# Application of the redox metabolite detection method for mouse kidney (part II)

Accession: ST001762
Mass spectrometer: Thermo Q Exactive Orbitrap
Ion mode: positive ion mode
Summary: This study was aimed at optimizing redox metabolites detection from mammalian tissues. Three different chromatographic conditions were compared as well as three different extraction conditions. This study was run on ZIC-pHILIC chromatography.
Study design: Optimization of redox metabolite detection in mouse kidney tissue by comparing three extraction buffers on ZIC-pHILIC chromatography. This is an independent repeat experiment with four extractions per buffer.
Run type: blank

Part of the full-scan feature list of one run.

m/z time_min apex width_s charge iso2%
265.154 1.30 3.9e5 90 - -
315.191 1.30 3.6e5 80 - -
391.222 1.30 3.1e5 42 - -
328.284 1.30 2.9e5 29 - -
466.209 1.30 2.4e5 6 - -
228.196 1.35 5.4e5 57 - -
376.231 1.35 2.2e5 22 - -
273.181 1.38 5.1e5 99 - -
362.216 1.38 3.8e5 32 - -
317.170 1.38 3.0e5 23 - -
205.118 1.38 2.8e5 10 - -
284.149 1.40 4.2e5 76 - -
332.206 1.40 2.9e5 42 - -
195.084 1.40 2.7e5 10 - -
71.049 1.40 2.1e5 13 - -
339.621 1.43 3.7e5 57 - -
499.254 1.43 3.5e5 36 - -
163.075 1.43 2.9e5 12 - -
172.133 1.43 2.7e5 7 - -
224.139 1.43 2.5e5 15 - -
433.331 1.45 5.8e5 87 - -
270.315 1.45 4.8e5 90 - -
867.340 1.45 4.6e5 61 - -
487.284 1.45 4.2e5 48 - -
638.242 1.45 3.5e5 33 3 -
415.263 1.45 2.7e5 12 - -
171.105 1.47 4.4e5 35 - -
291.170 1.47 3.4e5 67 - -
148.112 1.47 3.3e5 29 - -
304.175 1.47 2.7e5 28 - -
180.102 1.50 5.9e5 100 - -
288.144 1.50 5.2e5 79 - -
405.223 1.50 5.1e5 70 - -
297.160 1.50 5.0e5 82 - -
230.118 1.50 4.5e5 51 - -
441.271 1.50 4.0e5 71 - -
195.065 1.50 3.8e5 42 - -
544.313 1.50 3.5e5 51 - -
112.076 1.50 3.3e5 29 - -
223.144 1.50 3.3e5 67 - -
344.233 1.50 3.3e5 17 - -
509.286 1.50 3.2e5 20 - -
330.170 1.50 3.0e5 15 - -
328.154 1.50 2.9e5 12 - -
286.165 1.50 2.9e5 12 - -
329.226 1.50 2.9e5 12 - -
365.228 1.50 2.8e5 13 - -
371.189 1.50 2.6e5 13 - -
404.207 1.50 2.6e5 20 - -
502.291 1.50 2.6e5 10 - -
211.108 1.50 2.2e5 9 - -
407.269 1.52 5.7e5 76 - -
330.191 1.52 4.9e5 87 - -
146.980 1.52 4.6e5 93 - -
550.709 1.52 2.9e5 20 - -
308.205 1.52 2.7e5 31 - -
281.149 1.52 2.7e5 35 - -
169.086 1.52 2.6e5 16 - -
296.149 1.52 2.6e5 23 - -
250.051 1.55 5.7e5 100 - -
237.196 1.55 4.2e5 50 - -
272.149 1.55 4.1e5 100 - -
240.123 1.55 3.9e5 84 - -
399.228 1.55 3.7e5 63 - -
389.207 1.55 3.3e5 17 - -
335.196 1.55 2.4e5 9 - -
177.148 1.55 1.9e5 16 - -
490.291 1.57 5.3e5 73 - -
221.128 1.57 5.3e5 100 - -
198.124 1.57 3.4e5 29 - -
308.196 1.57 3.4e5 29 - -
421.233 1.57 3.4e5 92 - -
263.127 1.57 3.0e5 48 - -
182.118 1.57 2.7e5 22 - -
250.155 1.57 2.5e5 19 - -
214.253 1.60 5.1e5 100 - -
328.174 1.60 4.8e5 90 - -
479.260 1.60 4.2e5 66 - -
421.335 1.60 3.8e5 79 - -
184.181 1.60 2.5e5 20 - -
389.228 1.60 2.3e5 12 - -
189.123 1.62 5.3e5 86 - -
385.197 1.62 4.8e5 87 - -
239.149 1.62 4.8e5 7 - -
294.133 1.62 3.5e5 63 - -
117.091 1.62 2.9e5 36 - -
212.012 1.62 2.8e5 20 - -
234.133 1.62 2.2e5 12 - -
200.128 1.64 5.1e5 86 - -
367.223 1.64 4.1e5 79 - -
278.138 1.64 2.5e5 29 - -
209.129 1.67 3.7e5 47 - -
275.175 1.67 3.5e5 41 - -
163.075 1.67 3.5e5 19 - -
213.160 1.67 3.3e5 102 - -
538.163 1.67 2.7e5 12 - -
390.238 1.67 2.5e5 10 - -
331.186 1.69 5.4e5 86 - -
432.249 1.69 4.5e5 60 - -
241.134 1.69 4.4e5 87 - -
